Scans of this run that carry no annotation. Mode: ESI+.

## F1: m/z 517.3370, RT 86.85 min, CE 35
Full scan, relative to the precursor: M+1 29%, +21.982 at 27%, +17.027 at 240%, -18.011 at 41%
263.289=39 337.306=52 355.197=246 373.303=287 407.435=47 445.408=39 463.430=28 481.264=158 499.289=1000

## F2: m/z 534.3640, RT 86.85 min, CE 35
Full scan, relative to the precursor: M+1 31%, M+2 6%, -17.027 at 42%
246.201=73 262.963=71 264.172=42 278.240=61 319.174=34 338.325=173 355.082=393 356.192=1000 408.381=80 426.055=84 455.185=82 500.255=316 516.081=35 517.468=454 518.124=321

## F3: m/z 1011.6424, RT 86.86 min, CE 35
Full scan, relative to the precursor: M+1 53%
461.977=166 506.220=1000

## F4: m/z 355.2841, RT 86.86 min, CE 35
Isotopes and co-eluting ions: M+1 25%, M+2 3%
122.911=25 136.091=29 150.023=29 150.889=22 154.129=23 163.084=29 175.100=29 182.199=23 189.192=29 208.226=20 222.106=31 245.167=198 246.283=484 248.222=81 263.110=378 264.228=1000 265.298=119 266.209=229 280.946=144 282.140=241 299.244=55 300.221=50 315.040=23 320.395=62 337.412=246 338.401=946

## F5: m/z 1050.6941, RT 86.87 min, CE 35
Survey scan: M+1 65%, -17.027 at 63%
435.578=165 577.796=1000 639.776=147 657.353=191

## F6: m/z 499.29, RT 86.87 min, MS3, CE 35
178.399=216 199.410=48 223.022=128 241.024=72 255.403=139 262.971=71 291.582=85 297.337=159 299.363=175 301.123=51 307.294=168 309.427=81 323.330=69 328.566=92 329.505=86 337.485=58 347.279=61 353.339=45 365.356=121 403.568=149 407.230=148 425.254=91 433.281=122 445.613=187 451.355=80 455.536=65 463.424=149 481.267=1000

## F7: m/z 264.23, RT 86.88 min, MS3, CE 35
123.782=48 126.981=57 134.205=75 136.276=26 138.191=39 150.131=26 162.027=81 165.920=135 181.254=24 182.237=61 189.331=31 190.524=44 191.253=40 203.131=35 206.116=95 218.141=51 246.198=1000

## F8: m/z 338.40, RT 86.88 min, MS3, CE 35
109.224=340 114.976=65 122.999=54 129.070=121 135.234=125 138.120=54 147.944=130 150.270=171 158.204=52 161.933=134 176.388=80 177.014=83 182.086=54 190.203=58 203.346=55 218.062=76 222.189=155 240.464=70 245.465=403 246.327=727 260.110=230 262.986=266 264.321=1000 278.028=116 280.411=119 282.210=66 290.414=68 320.361=456

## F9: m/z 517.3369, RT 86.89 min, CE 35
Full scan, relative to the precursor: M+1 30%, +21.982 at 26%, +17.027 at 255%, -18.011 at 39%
263.078=34 265.304=32 309.164=21 337.224=63 355.227=238 373.166=306 407.298=93 425.056=34 445.457=46 463.006=22 463.682=32 466.144=24 481.419=215 499.282=1000

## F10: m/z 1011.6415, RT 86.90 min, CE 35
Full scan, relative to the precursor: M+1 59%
488.582=153 506.375=663 624.658=195 683.281=1000 699.445=201 715.511=473 731.334=580 771.615=348 999.092=160

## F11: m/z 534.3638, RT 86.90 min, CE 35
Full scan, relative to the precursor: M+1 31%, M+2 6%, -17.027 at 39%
245.221=29 246.289=69 263.246=112 264.257=94 291.098=28 292.352=26 337.410=53 338.224=138 355.157=497 356.190=1000 356.800=24 426.198=69 500.356=290 516.912=41 517.817=523

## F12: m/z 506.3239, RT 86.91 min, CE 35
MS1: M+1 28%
169.990=114 337.268=199 338.413=164 488.300=861 489.353=1000

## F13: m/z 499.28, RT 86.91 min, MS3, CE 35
149.105=30 173.193=94 179.117=27 249.377=57 261.413=88 269.154=43 293.225=102 295.163=27 301.413=98 331.297=232 337.438=402 339.258=108 347.599=49 351.510=86 353.362=61 355.308=176 371.187=285 377.242=147 391.529=187 403.442=68 407.008=85 407.646=60 421.449=52 427.683=73 437.082=90 445.703=205 463.280=312 481.304=1000

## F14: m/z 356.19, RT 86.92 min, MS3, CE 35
110.874=140 150.995=149 188.213=66 210.837=134 218.213=120 246.021=244 247.277=273 263.669=277 264.353=1000 266.164=152 274.267=256 282.411=232 284.335=416 314.254=187 338.527=218

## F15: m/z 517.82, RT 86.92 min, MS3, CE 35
489.406=639 499.251=1000

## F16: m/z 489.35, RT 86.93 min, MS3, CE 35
203.264=642 297.283=1000

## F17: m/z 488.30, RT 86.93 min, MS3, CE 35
470.476=1000

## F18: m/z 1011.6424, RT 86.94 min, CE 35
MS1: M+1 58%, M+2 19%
505.890=399 506.542=342 510.406=371 697.430=349 731.190=207 911.502=1000 993.756=367

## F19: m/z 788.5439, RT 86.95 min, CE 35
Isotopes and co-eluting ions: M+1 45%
603.508=1000

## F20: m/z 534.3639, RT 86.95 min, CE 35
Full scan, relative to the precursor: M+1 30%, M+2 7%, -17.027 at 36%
264.322=61 278.245=353 280.268=32 283.110=55 338.289=106 355.107=696 356.084=904 389.327=57 390.305=111 405.908=72 407.464=148 408.135=224 408.793=67 425.259=148 426.167=429 434.351=38 445.019=94 447.218=34 459.427=35 464.674=32 481.586=167 482.332=126 499.316=306 500.388=546 516.356=212 517.738=1000 518.527=54 523.802=71

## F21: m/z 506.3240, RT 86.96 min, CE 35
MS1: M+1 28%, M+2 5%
170.100=101 337.251=144 338.346=157 488.300=636 489.265=1000

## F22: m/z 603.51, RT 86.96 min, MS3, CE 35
189.071=158 191.003=96 199.253=47 205.276=90 207.221=154 213.105=136 223.295=117 245.158=337 247.473=151 249.308=126 258.908=94 263.259=1000 265.371=1000 267.163=137 283.473=40 301.405=196 317.168=71 319.407=352 321.443=35 323.480=27 325.371=46 339.539=90 341.189=237 400.708=76 493.568=60 529.571=117 547.618=76 585.968=25

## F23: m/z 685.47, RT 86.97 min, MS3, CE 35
224.575=49 307.227=180 502.376=165 626.236=1000 626.942=199

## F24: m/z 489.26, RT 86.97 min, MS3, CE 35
264.352=1000

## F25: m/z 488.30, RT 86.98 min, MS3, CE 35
280.524=1000 395.856=959

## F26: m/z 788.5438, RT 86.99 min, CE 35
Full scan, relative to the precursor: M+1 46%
603.583=1000

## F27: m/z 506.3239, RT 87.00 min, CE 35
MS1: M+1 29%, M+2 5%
170.003=73 337.342=109 338.403=203 488.338=306 489.344=1000

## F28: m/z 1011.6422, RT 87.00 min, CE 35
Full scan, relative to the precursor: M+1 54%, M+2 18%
507.375=326 623.294=190 683.714=344 685.117=538 703.917=1000 717.508=718 731.368=250 850.947=173 912.746=662 939.175=140

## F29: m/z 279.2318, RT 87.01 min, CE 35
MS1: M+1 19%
80.978=77 94.974=169 109.082=88 123.024=155 136.904=231 151.079=211 159.176=72 161.124=63 163.073=108 165.083=180 167.091=83 168.996=55 173.146=151 177.116=138 179.086=172 181.132=130 183.080=67 187.167=86 191.141=123 195.049=220 197.013=51 205.082=133 209.134=357 219.160=79 223.180=254 237.153=68 243.243=914 261.184=1000

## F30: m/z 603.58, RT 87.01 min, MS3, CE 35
175.283=40 195.104=35 205.056=59 219.246=55 236.937=58 245.164=76 247.177=102 249.078=26 261.031=30 263.217=345 265.358=1000 267.011=71 283.294=36 285.492=83 303.594=51 319.151=168 321.100=213 325.022=39 335.245=25 339.419=40 341.254=143 493.792=66 511.340=59 529.310=108 529.971=93 547.520=60 567.869=22

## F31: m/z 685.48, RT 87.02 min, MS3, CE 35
263.877=52 264.573=173 462.122=21 476.572=78 502.438=548 626.465=1000 668.565=37

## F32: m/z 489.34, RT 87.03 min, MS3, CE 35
162.023=1000 192.881=672

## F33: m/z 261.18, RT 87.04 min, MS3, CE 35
92.932=30 120.895=32 130.977=36 135.006=76 136.999=24 138.725=30 145.020=35 147.044=56 149.110=150 153.120=24 159.245=80 161.132=83 162.955=136 173.141=114 177.121=48 179.085=30 187.143=56 189.224=50 201.194=34 215.108=38 233.126=48 243.262=1000

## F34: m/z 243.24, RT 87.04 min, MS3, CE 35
78.861=47 104.940=80 106.814=21 116.830=51 118.933=201 121.174=37 123.247=51 130.987=254 135.089=21 145.091=389 147.060=203 149.021=165 158.981=112 161.340=101 163.086=39 171.163=60 173.142=1000 175.020=91 177.132=44 187.220=634 201.135=376 215.372=410

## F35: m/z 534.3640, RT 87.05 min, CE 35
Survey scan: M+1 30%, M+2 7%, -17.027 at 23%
245.284=45 263.229=115 337.263=194 355.065=1000 389.339=50 407.263=100 425.210=128 481.216=22 499.352=293 515.955=113 516.985=498

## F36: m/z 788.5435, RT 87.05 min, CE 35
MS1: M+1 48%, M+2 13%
603.516=1000

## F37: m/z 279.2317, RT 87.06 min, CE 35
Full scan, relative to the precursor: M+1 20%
95.011=127 108.976=84 123.015=189 133.023=43 135.008=72 136.967=269 147.073=87 149.017=47 151.069=209 163.106=129 164.965=170 168.979=40 173.099=147 177.111=128 179.156=117 181.019=140 183.096=40 187.185=123 191.133=118 195.022=251 197.111=73 205.133=121 209.071=401 219.186=96 223.175=270 237.260=81 243.236=778 261.200=1000

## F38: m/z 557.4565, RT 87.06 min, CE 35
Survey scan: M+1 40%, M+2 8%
265.171=29 277.262=33 279.161=39 311.168=39 339.190=37 345.425=29 365.437=23 395.365=36 401.321=47 405.341=44 409.442=64 415.442=105 419.427=43 423.376=79 433.352=34 437.418=55 441.257=26 447.463=24 451.448=51 459.360=37 473.480=24 487.546=101 501.544=25 503.436=103 521.437=882 522.666=25 538.898=90 539.585=1000

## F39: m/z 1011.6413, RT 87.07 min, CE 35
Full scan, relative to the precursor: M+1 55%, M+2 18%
350.740=396 556.483=259 647.415=380 658.690=802 697.553=178 698.417=1000 716.659=259 731.616=536 732.489=238 755.363=900 848.096=381

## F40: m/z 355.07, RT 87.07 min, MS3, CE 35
121.348=41 151.250=43 163.106=58 183.365=41 185.285=59 241.262=68 245.099=495 247.253=331 263.270=1000 265.175=177 280.879=96 283.054=29 337.303=600

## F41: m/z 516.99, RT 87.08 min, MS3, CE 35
499.282=1000

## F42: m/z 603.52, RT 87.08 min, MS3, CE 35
177.533=311 185.277=331 191.226=138 199.189=224 217.086=52 248.923=41 261.202=135 263.256=519 265.244=273 303.203=93 319.327=1000 339.454=181 405.475=124 439.734=126 511.702=98 529.703=266 547.743=486 566.819=73

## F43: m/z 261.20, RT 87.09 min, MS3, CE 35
118.931=68 121.079=69 135.069=50 144.973=59 149.065=81 159.375=75 161.168=56 163.147=49 172.972=37 175.234=21 176.858=27 187.121=93 217.095=26 219.312=23 232.859=36 243.242=1000

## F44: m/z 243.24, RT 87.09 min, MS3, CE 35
81.117=22 93.148=78 105.003=22 109.074=86 118.911=111 121.090=103 123.139=98 131.049=221 133.079=96 144.952=420 147.152=146 149.056=209 159.091=353 161.089=294 163.219=48 173.065=962 174.993=67 177.317=44 187.100=1000 201.138=409 215.193=254

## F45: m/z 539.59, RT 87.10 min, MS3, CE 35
381.489=38 383.735=31 395.412=33 397.388=38 399.439=25 423.522=25 447.524=30 451.706=24 465.690=24 503.586=119 520.952=105 521.572=1000

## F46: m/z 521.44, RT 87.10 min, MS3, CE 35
195.367=43 239.007=42 267.216=122 281.396=66 321.340=35 337.472=44 349.333=51 363.417=79 365.536=52 369.413=39 377.423=69 379.453=96 381.137=97 383.444=46 395.467=44 405.521=54 409.273=39 419.470=48 421.361=81 423.376=161 425.516=42 433.334=68 437.135=238 439.154=65 451.480=137 465.230=115 479.611=37 503.445=1000

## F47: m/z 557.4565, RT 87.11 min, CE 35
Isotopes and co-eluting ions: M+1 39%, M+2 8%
265.194=26 271.223=28 279.218=27 293.185=23 325.326=26 355.144=24 367.394=23 369.391=40 383.333=38 387.302=52 397.339=34 401.446=30 409.396=47 415.327=72 423.456=60 429.475=26 433.466=26 437.363=52 447.429=32 451.495=54 459.365=36 465.418=20 473.479=62 487.544=90 501.506=29 503.541=154 521.465=755 539.429=1000

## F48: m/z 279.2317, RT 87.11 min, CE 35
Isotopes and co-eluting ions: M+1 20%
94.950=113 109.044=87 123.092=134 133.119=52 137.031=198 147.146=80 149.039=94 151.084=177 161.150=49 163.085=77 165.033=165 167.004=68 173.170=126 177.087=182 179.059=214 181.091=160 183.104=50 187.167=122 191.063=145 195.144=252 196.879=56 205.116=84 209.084=391 219.143=109 223.174=401 237.266=101 243.176=651 261.257=1000

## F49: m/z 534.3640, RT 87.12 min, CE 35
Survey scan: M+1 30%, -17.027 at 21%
245.023=24 263.141=125 337.284=213 355.017=1000 389.437=71 407.381=75 425.268=138 499.346=344 516.155=191 516.863=559

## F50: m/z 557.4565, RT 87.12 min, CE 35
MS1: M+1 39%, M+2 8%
279.185=60 313.221=54 315.389=45 369.355=61 379.449=45 387.472=75 388.420=46 397.215=94 401.414=69 409.194=65 415.381=224 416.358=44 423.307=89 427.495=43 433.273=71 437.329=78 441.381=45 451.484=52 459.503=59 473.507=75 488.524=46 493.535=46 503.589=169 504.559=75 521.441=840 522.464=458 539.504=1000 540.517=596

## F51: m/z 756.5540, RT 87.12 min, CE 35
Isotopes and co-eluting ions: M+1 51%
349.337=164 368.275=145 383.216=163 478.376=156 496.579=1000 500.327=133 518.581=499 529.923=242 558.734=167 594.884=567 614.582=377 615.597=910 656.794=405 720.549=499 724.876=696 737.801=133

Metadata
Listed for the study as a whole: food metagenome, blank sample
Acquired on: LTQ-FT (Thermo Fisher Scientific)
Sample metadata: food: Bread; organism: food metagenome
Dataset: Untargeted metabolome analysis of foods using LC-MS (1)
